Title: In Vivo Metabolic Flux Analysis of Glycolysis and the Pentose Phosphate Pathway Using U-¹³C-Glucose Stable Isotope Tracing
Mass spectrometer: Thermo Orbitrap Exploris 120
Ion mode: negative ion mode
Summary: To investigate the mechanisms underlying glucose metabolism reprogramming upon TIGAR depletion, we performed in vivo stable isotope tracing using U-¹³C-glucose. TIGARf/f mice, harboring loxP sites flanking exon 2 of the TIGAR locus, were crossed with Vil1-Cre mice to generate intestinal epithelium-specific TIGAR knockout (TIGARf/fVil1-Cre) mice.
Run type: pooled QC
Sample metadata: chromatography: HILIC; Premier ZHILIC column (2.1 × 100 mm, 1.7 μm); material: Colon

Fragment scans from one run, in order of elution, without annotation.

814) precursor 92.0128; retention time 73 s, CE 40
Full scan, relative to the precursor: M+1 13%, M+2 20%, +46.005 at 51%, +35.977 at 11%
53.2095 (34); 55.3833 (30); 59.8180 (35); 65.0147 (86); 66.0101 (100); 69.7146 (33)
76.7831 (29)

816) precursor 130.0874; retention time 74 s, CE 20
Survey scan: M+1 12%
55.5351 (8); 130.0873 (100)

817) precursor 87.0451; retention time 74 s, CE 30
51.9588 (28); 87.0453 (100)

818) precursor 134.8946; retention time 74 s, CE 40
66.0098 (6); 79.9574 (35); 92.0262 (2); 93.0210 (3); 93.0288 (1); 93.0347 (1)
99.9259 (5); 107.0363 (4); 108.0322 (4); 108.0400 (6); 120.0214 (2); 134.8948 (100)

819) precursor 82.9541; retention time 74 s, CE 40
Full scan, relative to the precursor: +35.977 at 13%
66.9592 (2); 82.9541 (100)

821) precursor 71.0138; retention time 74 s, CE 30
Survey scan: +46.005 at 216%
71.0140 (100)

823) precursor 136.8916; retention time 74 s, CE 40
65.9567 (1); 79.9574 (3); 81.9532 (3); 93.0459 (23); 99.9261 (4); 136.8920 (100)

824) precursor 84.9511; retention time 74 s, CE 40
57.9932 (1); 68.9563 (2); 84.9512 (100)

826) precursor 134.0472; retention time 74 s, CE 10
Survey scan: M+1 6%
107.0362 (1); 134.0474 (100)

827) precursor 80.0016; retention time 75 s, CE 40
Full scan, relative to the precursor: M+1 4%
66.2748 (2); 80.0015 (100)

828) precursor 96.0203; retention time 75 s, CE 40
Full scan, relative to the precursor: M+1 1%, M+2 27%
56.0797 (2); 69.0675 (2); 73.0008 (2); 96.0204 (100)

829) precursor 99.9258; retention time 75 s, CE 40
50.4369 (2); 70.1552 (2); 99.9258 (100)

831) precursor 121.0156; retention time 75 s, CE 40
78.9677 (11); 79.9580 (21); 94.0242 (16); 121.0173 (100)

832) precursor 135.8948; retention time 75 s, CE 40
66.0097 (7); 79.9574 (8); 93.0207 (15); 93.0534 (3); 100.9262 (6); 105.9603 (4)
109.0159 (6); 135.8949 (100)

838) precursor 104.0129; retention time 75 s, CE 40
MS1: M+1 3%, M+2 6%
64.3445 (4); 104.0128 (100)

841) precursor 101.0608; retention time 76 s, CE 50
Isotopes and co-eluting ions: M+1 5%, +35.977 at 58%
59.0141 (7); 101.0609 (100)

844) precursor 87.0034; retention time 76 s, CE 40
68.9519 (4); 87.0033 (100)

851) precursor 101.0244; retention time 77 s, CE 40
54.0602 (100)

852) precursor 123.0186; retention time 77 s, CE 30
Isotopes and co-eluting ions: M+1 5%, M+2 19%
79.9577 (100); 98.6910 (25); 120.8596 (23)

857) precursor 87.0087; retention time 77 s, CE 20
87.0036 (100); 87.0092 (32); 87.0453 (15)

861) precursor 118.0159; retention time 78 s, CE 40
90.0100 (4); 100.9260 (100); 101.9238 (3); 118.0160 (9)

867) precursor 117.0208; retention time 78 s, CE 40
99.9258 (100); 117.0203 (9)

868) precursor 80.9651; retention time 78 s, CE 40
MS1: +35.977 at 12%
71.7495 (12); 80.9654 (100)

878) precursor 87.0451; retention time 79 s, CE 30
67.9843 (37); 73.9650 (36); 76.0452 (42); 87.0451 (100)

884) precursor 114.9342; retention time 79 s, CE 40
84.9384 (3); 86.9543 (1); 97.9314 (21); 97.9934 (1); 99.9258 (3); 114.9342 (100)

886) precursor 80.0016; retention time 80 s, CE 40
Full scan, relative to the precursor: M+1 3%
50.7172 (11); 80.0017 (100)

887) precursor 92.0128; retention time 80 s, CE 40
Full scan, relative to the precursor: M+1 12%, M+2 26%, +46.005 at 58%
57.0711 (25); 65.0146 (52); 66.0100 (100)

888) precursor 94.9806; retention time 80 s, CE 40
76.9700 (99); 94.9808 (100)

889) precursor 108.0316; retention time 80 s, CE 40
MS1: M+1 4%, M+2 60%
66.0098 (63); 108.0319 (100)

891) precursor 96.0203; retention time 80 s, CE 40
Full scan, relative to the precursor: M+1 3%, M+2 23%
63.5643 (10); 66.6233 (9); 96.0204 (100)
